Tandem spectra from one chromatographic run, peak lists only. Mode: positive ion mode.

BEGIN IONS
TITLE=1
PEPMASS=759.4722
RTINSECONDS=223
759.4688 100
742.4519 6
686.3862 6
630.3182 7
524.2767 31
468.2133 9
346.1760 2
306.1086 3
219.1747 31
217.1594 6
END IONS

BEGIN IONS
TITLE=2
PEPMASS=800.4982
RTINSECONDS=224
800.4998 100
393.2933 14
392.2885 21
391.2847 14
280.1610 1
279.1582 2
262.1526 2
167.0345 2
149.0224 5
59.0628 4
END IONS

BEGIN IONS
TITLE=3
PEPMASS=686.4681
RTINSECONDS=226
686.4670 13
408.3128 4
391.2842 100
279.1592 37
205.0859 9
167.0323 8
149.0223 30
END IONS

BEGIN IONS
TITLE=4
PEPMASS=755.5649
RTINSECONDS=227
755.5602 58
738.5343 41
498.2899 54
480.2797 100
462.2673 28
355.2653 6
337.2514 6
126.0217 4
END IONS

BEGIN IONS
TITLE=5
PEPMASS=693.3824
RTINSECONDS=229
633.1781 6
415.2734 87
414.2697 100
413.2668 52
303.1465 15
302.1460 21
301.1398 26
59.0627 6
END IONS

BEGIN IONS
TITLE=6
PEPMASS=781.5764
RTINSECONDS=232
764.5540 71
746.5526 12
743.4750 6
498.2859 41
480.2793 100
464.2829 37
462.2732 22
355.2635 10
337.2578 5
184.0719 22
END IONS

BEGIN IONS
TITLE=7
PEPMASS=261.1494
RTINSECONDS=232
244.1588 17
226.1469 30
220.0601 33
201.0562 26
160.0395 19
160.0068 14
159.9985 19
140.0061 22
99.9805 21
98.9765 100
END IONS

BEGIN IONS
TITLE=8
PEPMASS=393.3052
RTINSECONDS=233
281.1673 15
280.1631 11
169.0384 8
168.0372 15
167.0343 13
151.0277 60
150.0264 100
149.0227 97
113.1332 5
71.0871 6
END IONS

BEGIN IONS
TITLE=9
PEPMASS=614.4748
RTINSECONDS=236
555.3491 5
555.1616 5
415.2333 20
336.1300 6
335.1284 4
177.0908 100
133.0645 6
END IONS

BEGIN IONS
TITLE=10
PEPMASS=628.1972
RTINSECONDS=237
628.1976 80
445.1227 28
429.0907 14
371.1026 100
355.0700 84
341.0186 14
297.0837 8
281.0526 15
266.9994 14
223.0639 22
END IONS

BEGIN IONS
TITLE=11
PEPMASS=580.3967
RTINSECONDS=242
563.3751 31
562.4241 11
302.1458 85
301.1416 86
184.0726 100
119.0850 10
END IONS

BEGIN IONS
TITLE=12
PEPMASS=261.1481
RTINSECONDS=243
220.0546 34
201.0210 26
174.1147 22
160.0354 23
160.0075 51
159.0403 44
158.9976 79
141.0030 24
139.9954 23
98.9755 100
END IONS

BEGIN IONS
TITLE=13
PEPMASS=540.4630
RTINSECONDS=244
540.4622 100
523.3953 13
523.1158 4
522.4058 6
505.4590 6
327.1947 4
301.1432 5
261.1212 3
223.0659 3
102.1278 66
END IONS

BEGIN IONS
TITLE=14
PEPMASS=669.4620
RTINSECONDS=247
596.3770 40
413.2585 6
219.1738 100
59.0619 4
END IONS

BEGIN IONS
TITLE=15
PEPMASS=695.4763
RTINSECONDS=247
695.4767 30
678.4542 10
580.5416 100
219.1743 20
END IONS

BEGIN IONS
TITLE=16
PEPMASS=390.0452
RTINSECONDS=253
373.3259 38
373.3080 29
373.2572 26
355.3151 34
355.2803 33
355.2501 29
349.0571 100
311.2953 43
133.0654 35
129.0550 40
END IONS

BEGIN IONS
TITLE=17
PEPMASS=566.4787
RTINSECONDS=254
369.3517 100
88.1122 14
END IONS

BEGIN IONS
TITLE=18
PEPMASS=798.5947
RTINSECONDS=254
391.2856 100
279.1599 8
167.0327 5
149.0228 15
END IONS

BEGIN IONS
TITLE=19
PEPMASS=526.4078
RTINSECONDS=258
526.4066 100
509.3639 4
413.2777 7
413.2578 6
327.1938 6
327.1771 15
177.0894 67
133.0638 10
END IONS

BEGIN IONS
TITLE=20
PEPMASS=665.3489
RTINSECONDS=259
665.3502 100
545.2521 5
441.1822 3
429.1894 8
411.1838 11
279.1223 8
237.1628 19
235.1481 4
133.0631 9
119.0850 12
END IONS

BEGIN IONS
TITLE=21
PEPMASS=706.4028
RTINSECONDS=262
706.4054 100
689.5490 2
662.2336 2
646.1734 3
644.1619 2
427.2804 4
413.2627 5
316.1898 2
301.1376 2
88.1120 15
END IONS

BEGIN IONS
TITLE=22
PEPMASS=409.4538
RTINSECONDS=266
409.4541 100
392.2879 37
280.1632 4
279.1591 2
168.0367 3
167.0336 5
150.0260 19
149.0227 36
END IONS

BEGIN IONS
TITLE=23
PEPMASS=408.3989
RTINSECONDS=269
391.2850 58
279.1589 11
167.0333 16
149.0229 100
END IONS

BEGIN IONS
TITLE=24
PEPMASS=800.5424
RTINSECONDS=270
783.5949 9
782.5698 100
498.2897 7
480.2805 9
410.4565 12
409.4528 11
393.2916 11
392.2878 22
391.2858 12
184.0734 18
END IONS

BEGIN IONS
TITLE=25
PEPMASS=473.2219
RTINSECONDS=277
473.2238 46
417.1605 100
361.0980 16
305.0354 7
229.0030 6
210.9916 5
165.0304 7
147.0201 15
END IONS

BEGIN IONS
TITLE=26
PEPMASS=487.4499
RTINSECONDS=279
487.4516 100
469.3927 18
469.3631 23
445.3726 12
431.1633 4
431.1413 5
427.3632 5
427.2469 11
97.0743 11
59.0625 28
END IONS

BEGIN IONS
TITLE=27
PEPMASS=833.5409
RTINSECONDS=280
833.5459 100
704.3893 8
648.3345 7
592.2614 10
524.2751 4
417.1587 96
219.1722 9
END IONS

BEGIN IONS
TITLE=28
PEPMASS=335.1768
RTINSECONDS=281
335.1781 100
283.1439 7
279.1167 15
271.2058 20
256.9625 5
243.1698 11
215.1427 9
213.1637 5
159.0748 6
149.0219 7
END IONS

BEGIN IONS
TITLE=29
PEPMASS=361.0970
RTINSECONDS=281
361.0983 100
305.0374 25
279.1199 8
257.0093 5
229.0070 6
223.0520 17
215.1470 6
164.0799 6
147.0176 7
91.0540 5
END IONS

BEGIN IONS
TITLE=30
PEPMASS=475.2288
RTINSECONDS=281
475.2294 71
419.1653 100
418.1633 33
363.1055 7
362.1061 5
147.0196 7
END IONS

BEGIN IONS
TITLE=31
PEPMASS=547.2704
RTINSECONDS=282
547.2657 100
530.4208 14
530.3541 4
443.0121 13
413.2923 13
199.1056 9
59.0660 6
59.0604 4
END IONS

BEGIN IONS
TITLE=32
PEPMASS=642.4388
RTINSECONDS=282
642.4415 26
625.4149 41
625.3259 100
624.3206 5
569.2619 11
513.2011 10
512.1968 8
505.3535 8
385.2975 5
119.0854 7
END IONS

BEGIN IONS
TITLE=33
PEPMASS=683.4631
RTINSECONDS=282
683.4694 11
623.3205 100
622.3182 17
567.2557 16
511.1914 10
510.1898 7
END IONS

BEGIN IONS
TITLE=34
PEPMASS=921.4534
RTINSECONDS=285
921.4497 67
643.2952 100
301.1411 17
END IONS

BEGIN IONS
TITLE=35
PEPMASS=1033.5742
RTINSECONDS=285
1033.5745 100
643.2941 74
413.2674 40
END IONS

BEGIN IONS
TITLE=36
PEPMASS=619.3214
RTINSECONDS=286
602.3480 38
601.4778 100
565.2570 24
END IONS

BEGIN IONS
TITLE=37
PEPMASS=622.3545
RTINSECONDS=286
566.2540 86
565.2510 19
510.1916 100
509.1884 50
454.1298 35
453.1259 23
336.1829 25
280.1197 18
279.1166 21
223.0530 20
END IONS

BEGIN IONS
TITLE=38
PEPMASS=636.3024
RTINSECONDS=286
636.2948 18
622.3189 31
621.3057 100
619.4883 64
619.4609 18
619.2800 57
566.2533 38
565.2552 17
509.1941 24
453.1130 15
END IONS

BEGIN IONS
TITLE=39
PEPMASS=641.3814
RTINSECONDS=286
624.3224 100
623.3188 6
568.2594 18
567.2571 6
512.1979 16
511.1942 12
END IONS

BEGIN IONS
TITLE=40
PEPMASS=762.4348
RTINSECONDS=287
745.5043 63
721.2833 90
703.3043 35
644.2935 27
621.4930 30
621.3016 71
337.2771 50
311.2560 39
142.1334 100
141.1386 29
END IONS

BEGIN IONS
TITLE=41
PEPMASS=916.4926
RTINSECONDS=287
916.4941 8
638.3395 37
621.3137 100
565.2480 11
509.1876 5
END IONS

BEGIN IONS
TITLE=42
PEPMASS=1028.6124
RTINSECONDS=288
1028.6251 11
638.3399 37
621.3139 100
565.2496 8
END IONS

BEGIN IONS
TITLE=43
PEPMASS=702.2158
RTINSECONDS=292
702.2162 100
667.1763 11
643.2939 35
445.1217 34
429.0903 33
371.1030 45
355.0715 44
341.0190 17
281.0504 11
184.0735 11
END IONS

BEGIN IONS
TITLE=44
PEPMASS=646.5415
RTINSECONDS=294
646.5458 58
629.5182 16
611.5098 6
389.2718 100
371.2604 92
353.2497 69
335.2389 11
325.2540 5
271.2056 6
253.1960 9
END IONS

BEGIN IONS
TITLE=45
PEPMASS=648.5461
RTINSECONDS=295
648.5502 100
631.5269 22
391.2769 56
390.2756 73
389.2719 25
373.2673 48
372.2629 58
371.2615 25
355.2558 33
354.2536 39
END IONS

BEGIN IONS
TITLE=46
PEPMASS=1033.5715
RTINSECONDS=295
1033.5795 100
643.2971 58
413.2684 49
END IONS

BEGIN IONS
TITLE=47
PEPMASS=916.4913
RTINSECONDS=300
916.4974 16
638.3399 47
621.3110 100
565.2515 6
279.1593 6
END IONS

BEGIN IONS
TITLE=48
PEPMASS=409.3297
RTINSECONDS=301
409.3312 51
392.2907 100
321.2450 7
280.1651 13
279.1641 7
168.0381 10
167.0340 19
150.0260 50
149.0231 94
71.0868 5
END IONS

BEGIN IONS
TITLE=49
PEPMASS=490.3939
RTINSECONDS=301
490.3953 100
473.3207 10
391.2908 7
318.1125 2
317.0976 5
100.1123 37
99.0894 3
88.1134 2
83.0879 3
59.0643 2
END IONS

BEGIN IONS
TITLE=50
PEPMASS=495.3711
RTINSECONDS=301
495.3719 37
477.2379 5
419.3532 50
413.2661 100
301.1428 8
153.0535 10
END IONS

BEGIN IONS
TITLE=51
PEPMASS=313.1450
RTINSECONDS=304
313.1456 72
296.2400 4
295.2600 4
271.9409 4
212.1194 6
205.0829 46
149.0221 100
105.0320 6
91.0552 66
END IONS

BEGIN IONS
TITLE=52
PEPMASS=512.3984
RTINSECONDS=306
512.3986 100
495.3715 33
449.3641 22
435.3487 75
421.3669 16
417.3401 22
407.3531 52
391.3575 21
389.3471 15
375.3280 29
END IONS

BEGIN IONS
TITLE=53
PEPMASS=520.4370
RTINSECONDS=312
520.4329 100
503.3715 13
503.3098 12
503.2251 12
502.3344 7
502.3172 5
377.0908 4
184.0695 7
88.1123 83
END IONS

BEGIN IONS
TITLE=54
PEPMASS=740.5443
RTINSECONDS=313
723.4528 25
722.5496 10
722.5155 20
634.8309 19
522.3611 25
414.2679 43
413.2855 15
350.3428 67
184.0741 100
88.1117 38
END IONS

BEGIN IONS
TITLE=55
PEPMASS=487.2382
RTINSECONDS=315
487.2364 59
445.3801 11
417.1591 100
361.0917 11
301.1449 6
228.9962 6
209.0787 8
165.0876 6
147.0210 8
97.0756 12
END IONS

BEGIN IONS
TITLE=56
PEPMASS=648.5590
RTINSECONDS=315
648.5563 55
631.5291 14
391.2852 100
373.2747 83
355.2635 70
337.2542 12
END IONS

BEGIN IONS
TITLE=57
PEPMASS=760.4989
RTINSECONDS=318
702.5612 100
701.5671 8
184.0726 21
END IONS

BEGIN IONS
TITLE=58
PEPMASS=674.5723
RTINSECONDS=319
674.5755 100
657.5410 25
616.1954 10
616.1703 41
614.2131 8
614.1801 23
391.2874 73
373.2731 79
355.2628 69
319.2448 6
END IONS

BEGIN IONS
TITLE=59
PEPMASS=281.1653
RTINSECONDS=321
281.1645 28
207.0898 19
206.0880 8
151.0271 100
150.0252 76
149.0225 50
END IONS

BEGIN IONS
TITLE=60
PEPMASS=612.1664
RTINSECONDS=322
612.1656 100
595.1310 30
487.0578 8
357.0699 9
355.0716 74
299.0606 10
297.0844 55
281.0508 76
223.0614 25
207.0307 10
END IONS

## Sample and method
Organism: Mus musculus
Treatment: high-fat diet, diet reversed to control
Time: 24 weeks of age
Strain: C57BL/6
Material: plasma
Study: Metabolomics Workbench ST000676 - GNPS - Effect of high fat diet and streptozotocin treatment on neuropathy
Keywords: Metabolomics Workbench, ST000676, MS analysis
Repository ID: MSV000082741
